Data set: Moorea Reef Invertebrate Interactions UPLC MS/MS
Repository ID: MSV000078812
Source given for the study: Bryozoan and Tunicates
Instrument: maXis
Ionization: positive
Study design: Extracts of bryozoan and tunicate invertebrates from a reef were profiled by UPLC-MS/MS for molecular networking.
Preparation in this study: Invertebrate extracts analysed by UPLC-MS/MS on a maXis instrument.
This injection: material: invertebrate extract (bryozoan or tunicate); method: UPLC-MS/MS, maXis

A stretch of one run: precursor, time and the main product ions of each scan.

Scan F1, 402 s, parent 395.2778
| m/z | intensità |
| ---: | ---: |
| 159.044 | 71 |
| 262.170 | 66 |
| 268.143 | 71 |
| 268.257 | 57 |
| 287.265 | 58 |
| 291.175 | 57 |
| 301.131 | 91 |
| 307.125 | 71 |
| 326.308 | 81 |
| 331.296 | 57 |
| 339.199 | 57 |
| 349.090 | 69 |
| 357.148 | 68 |
| 395.276 | 100 |

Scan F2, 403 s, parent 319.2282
| m/z | intensità |
| ---: | ---: |
| 107.101 | 69 |
| 109.075 | 68 |
| 117.073 | 59 |
| 127.081 | 64 |
| 136.930 | 100 |
| 137.058 | 64 |
| 142.081 | 66 |
| 145.099 | 96 |
| 159.116 | 64 |
| 160.114 | 62 |
| 215.026 | 60 |
| 236.144 | 64 |
| 256.269 | 89 |
| 262.970 | 62 |

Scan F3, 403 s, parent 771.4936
| m/z | intensità |
| ---: | ---: |
| 49.933 | 10 |
| 104.113 | 14 |
| 139.146 | 9 |
| 184.074 | 100 |
| 185.079 | 18 |
| 207.998 | 17 |
| 670.811 | 10 |
| 714.503 | 23 |
| 714.589 | 11 |
| 715.503 | 12 |
| 753.580 | 12 |
| 768.589 | 18 |
| 768.642 | 13 |
| 769.596 | 11 |

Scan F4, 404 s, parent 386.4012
| m/z | intensità |
| ---: | ---: |
| 113.041 | 15 |
| 135.116 | 16 |
| 156.172 | 15 |
| 212.232 | 33 |
| 226.261 | 14 |
| 228.240 | 14 |
| 269.147 | 14 |
| 298.944 | 17 |
| 322.028 | 20 |
| 324.361 | 80 |
| 325.362 | 40 |
| 326.369 | 19 |
| 341.172 | 29 |
| 386.398 | 100 |

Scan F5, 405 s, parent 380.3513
| m/z | intensità |
| ---: | ---: |
| 104.110 | 58 |
| 136.933 | 32 |
| 172.956 | 38 |
| 228.955 | 32 |
| 242.129 | 34 |
| 254.946 | 34 |
| 255.292 | 30 |
| 282.875 | 31 |
| 284.910 | 31 |
| 318.917 | 32 |
| 341.179 | 100 |
| 341.205 | 28 |
| 342.182 | 29 |
| 378.349 | 31 |

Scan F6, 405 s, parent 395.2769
| m/z | intensità |
| ---: | ---: |
| 125.100 | 53 |
| 137.089 | 54 |
| 138.108 | 51 |
| 184.073 | 62 |
| 211.006 | 49 |
| 235.182 | 62 |
| 252.153 | 50 |
| 261.072 | 86 |
| 266.166 | 58 |
| 301.138 | 49 |
| 322.900 | 57 |
| 361.896 | 48 |
| 386.259 | 54 |
| 395.280 | 100 |

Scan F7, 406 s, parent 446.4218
| m/z | intensità |
| ---: | ---: |
| 102.093 | 28 |
| 114.847 | 16 |
| 132.100 | 25 |
| 211.205 | 16 |
| 265.139 | 15 |
| 284.294 | 19 |
| 284.913 | 16 |
| 340.357 | 75 |
| 341.364 | 26 |
| 374.009 | 15 |
| 384.381 | 49 |
| 410.105 | 15 |
| 428.415 | 18 |
| 446.418 | 100 |

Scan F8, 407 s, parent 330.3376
| m/z | intensità |
| ---: | ---: |
| 102.063 | 82 |
| 136.933 | 67 |
| 143.039 | 56 |
| 144.090 | 64 |
| 145.032 | 92 |
| 150.015 | 61 |
| 173.013 | 77 |
| 183.079 | 58 |
| 201.043 | 58 |
| 221.123 | 68 |
| 233.902 | 80 |
| 247.115 | 100 |
| 249.014 | 82 |
| 305.197 | 83 |

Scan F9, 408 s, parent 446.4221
| m/z | intensità |
| ---: | ---: |
| 132.100 | 8 |
| 136.087 | 6 |
| 184.071 | 7 |
| 219.102 | 6 |
| 227.201 | 6 |
| 246.987 | 6 |
| 253.164 | 6 |
| 285.296 | 7 |
| 295.183 | 6 |
| 318.700 | 7 |
| 384.380 | 55 |
| 385.386 | 17 |
| 387.417 | 10 |
| 446.419 | 100 |

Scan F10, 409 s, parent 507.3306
| m/z | intensità |
| ---: | ---: |
| 104.108 | 27 |
| 116.115 | 7 |
| 167.980 | 13 |
| 184.072 | 14 |
| 199.093 | 7 |
| 244.863 | 8 |
| 320.891 | 8 |
| 341.179 | 7 |
| 446.291 | 7 |
| 461.204 | 7 |
| 462.807 | 7 |
| 490.156 | 7 |
| 505.323 | 8 |
| 507.328 | 100 |

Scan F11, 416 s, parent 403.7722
| m/z | intensità |
| ---: | ---: |
| 140.038 | 35 |
| 184.068 | 60 |
| 189.064 | 45 |
| 192.076 | 37 |
| 202.068 | 36 |
| 216.177 | 37 |
| 293.191 | 34 |
| 322.139 | 42 |
| 327.239 | 44 |
| 343.195 | 100 |
| 351.868 | 46 |
| 367.869 | 40 |
| 385.259 | 36 |
| 395.931 | 37 |

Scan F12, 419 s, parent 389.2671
| m/z | intensità |
| ---: | ---: |
| 131.086 | 28 |
| 154.940 | 29 |
| 158.935 | 30 |
| 176.954 | 26 |
| 179.978 | 32 |
| 243.943 | 38 |
| 263.315 | 26 |
| 276.886 | 27 |
| 290.079 | 31 |
| 336.872 | 27 |
| 337.204 | 31 |
| 341.177 | 100 |
| 341.234 | 30 |
| 343.121 | 30 |

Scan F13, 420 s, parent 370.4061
| m/z | intensità |
| ---: | ---: |
| 174.186 | 19 |
| 201.048 | 16 |
| 202.215 | 24 |
| 240.266 | 25 |
| 258.292 | 16 |
| 290.907 | 15 |
| 311.294 | 19 |
| 311.908 | 17 |
| 313.206 | 16 |
| 323.248 | 20 |
| 328.265 | 16 |
| 352.390 | 20 |
| 368.804 | 17 |
| 370.404 | 100 |

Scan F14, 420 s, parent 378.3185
| m/z | intensità |
| ---: | ---: |
| 92.885 | 20 |
| 120.083 | 21 |
| 172.110 | 44 |
| 185.035 | 21 |
| 185.076 | 21 |
| 186.130 | 20 |
| 197.136 | 23 |
| 200.158 | 21 |
| 255.292 | 20 |
| 268.208 | 21 |
| 314.182 | 20 |
| 326.854 | 24 |
| 367.213 | 20 |
| 378.315 | 100 |

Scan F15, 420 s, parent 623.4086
| m/z | intensità |
| ---: | ---: |
| 154.020 | 38 |
| 164.016 | 39 |
| 295.168 | 50 |
| 354.949 | 31 |
| 422.850 | 34 |
| 432.314 | 45 |
| 500.799 | 32 |
| 531.349 | 38 |
| 540.230 | 31 |
| 547.331 | 34 |
| 604.427 | 33 |
| 605.399 | 48 |
| 607.419 | 36 |
| 623.405 | 100 |

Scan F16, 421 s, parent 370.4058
| m/z | intensità |
| ---: | ---: |
| 163.126 | 29 |
| 174.184 | 28 |
| 184.203 | 25 |
| 198.961 | 28 |
| 228.264 | 29 |
| 230.248 | 46 |
| 233.036 | 26 |
| 251.184 | 30 |
| 258.275 | 28 |
| 306.011 | 26 |
| 312.312 | 25 |
| 324.264 | 37 |
| 327.088 | 26 |
| 370.402 | 100 |

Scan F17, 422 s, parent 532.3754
| m/z | intensità |
| ---: | ---: |
| 104.107 | 76 |
| 116.004 | 25 |
| 124.999 | 25 |
| 153.024 | 27 |
| 244.117 | 26 |
| 256.261 | 63 |
| 257.231 | 32 |
| 258.111 | 34 |
| 409.795 | 26 |
| 429.263 | 26 |
| 473.297 | 100 |
| 474.298 | 38 |
| 509.288 | 26 |
| 520.013 | 25 |

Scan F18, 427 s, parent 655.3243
| m/z | intensità |
| ---: | ---: |
| 139.028 | 47 |
| 155.007 | 46 |
| 155.093 | 54 |
| 181.027 | 51 |
| 222.062 | 48 |
| 241.782 | 47 |
| 283.108 | 59 |
| 369.179 | 100 |
| 374.309 | 48 |
| 387.261 | 49 |
| 420.221 | 49 |
| 429.820 | 48 |
| 543.193 | 60 |
| 599.251 | 89 |

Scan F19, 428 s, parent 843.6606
| m/z | intensità |
| ---: | ---: |
| 184.069 | 40 |
| 297.217 | 25 |
| 381.734 | 28 |
| 414.232 | 25 |
| 415.298 | 28 |
| 507.472 | 31 |
| 652.740 | 27 |
| 676.790 | 32 |
| 773.560 | 46 |
| 783.514 | 27 |
| 784.584 | 34 |
| 785.553 | 31 |
| 822.485 | 30 |
| 843.655 | 100 |

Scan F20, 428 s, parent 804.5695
| m/z | intensità |
| ---: | ---: |
| 182.009 | 7 |
| 184.072 | 100 |
| 194.108 | 7 |
| 300.294 | 7 |
| 311.252 | 7 |
| 322.268 | 7 |
| 345.366 | 9 |
| 391.362 | 9 |
| 393.679 | 7 |
| 449.297 | 7 |
| 553.711 | 7 |
| 639.449 | 7 |
| 745.524 | 12 |
| 804.579 | 11 |

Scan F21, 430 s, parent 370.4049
| m/z | intensità |
| ---: | ---: |
| 60.053 | 21 |
| 98.903 | 27 |
| 139.026 | 23 |
| 143.830 | 22 |
| 164.072 | 23 |
| 169.101 | 20 |
| 193.055 | 28 |
| 202.215 | 52 |
| 231.254 | 25 |
| 242.076 | 28 |
| 311.154 | 31 |
| 317.203 | 22 |
| 324.335 | 25 |
| 370.402 | 100 |

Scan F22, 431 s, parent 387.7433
| m/z | intensità |
| ---: | ---: |
| 149.028 | 30 |
| 158.999 | 28 |
| 181.018 | 25 |
| 184.070 | 30 |
| 197.981 | 28 |
| 227.174 | 28 |
| 264.271 | 30 |
| 268.886 | 26 |
| 280.296 | 28 |
| 330.138 | 25 |
| 341.179 | 100 |
| 341.712 | 34 |
| 342.184 | 28 |
| 386.169 | 25 |

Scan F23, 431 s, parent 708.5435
| m/z | intensità |
| ---: | ---: |
| 48.975 | 11 |
| 184.073 | 100 |
| 185.076 | 11 |
| 319.236 | 10 |
| 321.254 | 9 |
| 347.205 | 10 |
| 410.117 | 11 |
| 410.722 | 11 |
| 420.147 | 10 |
| 528.813 | 10 |
| 647.465 | 9 |
| 681.480 | 9 |
| 706.574 | 9 |
| 708.539 | 60 |

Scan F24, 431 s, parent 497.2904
| m/z | intensità |
| ---: | ---: |
| 145.104 | 23 |
| 160.119 | 21 |
| 178.131 | 29 |
| 184.068 | 22 |
| 204.072 | 24 |
| 252.146 | 25 |
| 297.179 | 28 |
| 341.179 | 38 |
| 355.065 | 27 |
| 421.314 | 24 |
| 428.258 | 21 |
| 453.298 | 27 |
| 455.320 | 21 |
| 497.285 | 100 |

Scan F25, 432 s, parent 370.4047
| m/z | intensità |
| ---: | ---: |
| 131.096 | 4 |
| 156.177 | 5 |
| 162.101 | 3 |
| 184.201 | 5 |
| 202.215 | 11 |
| 212.236 | 4 |
| 216.142 | 3 |
| 230.249 | 10 |
| 258.280 | 4 |
| 261.225 | 3 |
| 286.850 | 4 |
| 314.972 | 4 |
| 353.405 | 3 |
| 370.403 | 100 |

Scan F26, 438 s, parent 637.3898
| m/z | intensità |
| ---: | ---: |
| 99.910 | 18 |
| 184.077 | 20 |
| 194.114 | 18 |
| 199.127 | 32 |
| 203.081 | 18 |
| 203.144 | 22 |
| 223.145 | 19 |
| 229.091 | 22 |
| 246.125 | 19 |
| 249.142 | 18 |
| 318.107 | 18 |
| 506.397 | 19 |
| 545.325 | 26 |
| 637.381 | 100 |

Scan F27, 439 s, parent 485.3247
| m/z | intensità |
| ---: | ---: |
| 149.135 | 33 |
| 184.074 | 32 |
| 256.262 | 100 |
| 267.209 | 37 |
| 304.135 | 43 |
| 310.176 | 33 |
| 313.201 | 44 |
| 333.740 | 32 |
| 348.203 | 32 |
| 405.779 | 37 |
| 435.338 | 40 |
| 446.884 | 35 |
| 451.364 | 33 |
| 483.318 | 48 |

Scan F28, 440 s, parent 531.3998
| m/z | intensità |
| ---: | ---: |
| 102.095 | 13 |
| 133.110 | 12 |
| 174.119 | 12 |
| 199.992 | 12 |
| 227.099 | 12 |
| 228.232 | 100 |
| 229.233 | 31 |
| 238.138 | 13 |
| 278.246 | 31 |
| 370.320 | 19 |
| 433.249 | 14 |
| 508.763 | 13 |
| 529.348 | 12 |
| 529.380 | 12 |

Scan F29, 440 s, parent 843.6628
| m/z | intensità |
| ---: | ---: |
| 268.022 | 30 |
| 365.302 | 31 |
| 386.208 | 28 |
| 412.821 | 28 |
| 446.367 | 29 |
| 467.217 | 27 |
| 469.287 | 29 |
| 611.495 | 28 |
| 773.596 | 27 |
| 784.187 | 31 |
| 784.579 | 100 |
| 785.594 | 28 |
| 809.469 | 29 |
| 843.655 | 91 |

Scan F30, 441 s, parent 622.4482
| m/z | intensità |
| ---: | ---: |
| 125.093 | 17 |
| 133.126 | 15 |
| 167.143 | 19 |
| 184.074 | 21 |
| 259.189 | 100 |
| 260.197 | 19 |
| 279.266 | 23 |
| 285.185 | 15 |
| 295.159 | 23 |
| 364.261 | 19 |
| 365.139 | 17 |
| 392.996 | 18 |
| 531.342 | 16 |
| 605.395 | 23 |
